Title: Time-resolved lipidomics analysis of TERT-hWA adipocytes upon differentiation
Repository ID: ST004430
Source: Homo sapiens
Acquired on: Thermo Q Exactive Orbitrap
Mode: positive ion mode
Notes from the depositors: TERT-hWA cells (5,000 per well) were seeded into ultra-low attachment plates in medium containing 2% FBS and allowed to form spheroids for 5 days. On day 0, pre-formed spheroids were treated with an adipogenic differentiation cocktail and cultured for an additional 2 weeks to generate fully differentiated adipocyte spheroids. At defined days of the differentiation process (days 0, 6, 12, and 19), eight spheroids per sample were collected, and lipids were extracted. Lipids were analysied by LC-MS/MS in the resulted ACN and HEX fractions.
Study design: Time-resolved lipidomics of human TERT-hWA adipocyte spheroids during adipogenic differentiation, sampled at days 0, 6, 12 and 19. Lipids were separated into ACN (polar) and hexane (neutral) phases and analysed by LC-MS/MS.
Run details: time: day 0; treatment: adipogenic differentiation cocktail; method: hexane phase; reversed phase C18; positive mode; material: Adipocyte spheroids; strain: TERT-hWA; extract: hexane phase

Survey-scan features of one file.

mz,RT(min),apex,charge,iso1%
352.233,4.58,3.3e4,-,-
262.253,4.58,2.5e4,-,-
428.200,4.62,3.9e4,-,-
392.374,4.67,1.9e5,1,24
347.316,4.67,1.1e5,-,-
491.374,4.67,6.1e4,-,-
369.298,4.67,3.6e4,-,-
327.142,4.67,2.8e4,-,-
622.773,4.67,2.2e4,-,-
408.311,4.71,1.9e5,-,-
385.236,4.71,8.8e4,-,-
315.232,4.71,6.4e4,-,-
394.295,4.71,4.2e4,-,-
283.226,4.71,2.7e4,-,-
431.385,4.76,9.6e4,-,-
469.362,4.76,4.4e4,-,-
313.162,4.76,3.2e4,-,-
422.304,4.76,3.0e4,-,-
363.253,4.80,1.7e5,1,23
384.348,4.80,1.5e5,-,-
325.272,4.80,8.7e4,-,-
321.320,4.80,5.7e4,-,-
466.411,4.80,3.9e4,-,-
486.798,4.80,3.8e4,-,-
314.233,4.80,3.4e4,-,-
432.799,4.80,3.3e4,-,-
462.147,4.80,2.7e4,-,-
328.248,4.80,2.5e4,-,-
513.358,4.85,1.7e5,-,-
297.185,4.85,1.1e5,-,-
415.250,4.85,9.6e4,-,-
409.314,4.85,5.4e4,-,-
294.264,4.85,4.0e4,-,-
302.233,4.85,3.1e4,-,-
332.243,4.85,3.0e4,-,-
491.876,4.85,3.0e4,-,-
442.827,4.85,2.6e4,-,-
294.192,4.85,2.5e4,-,-
336.202,4.85,2.4e4,-,-
371.258,4.89,1.6e5,-,-
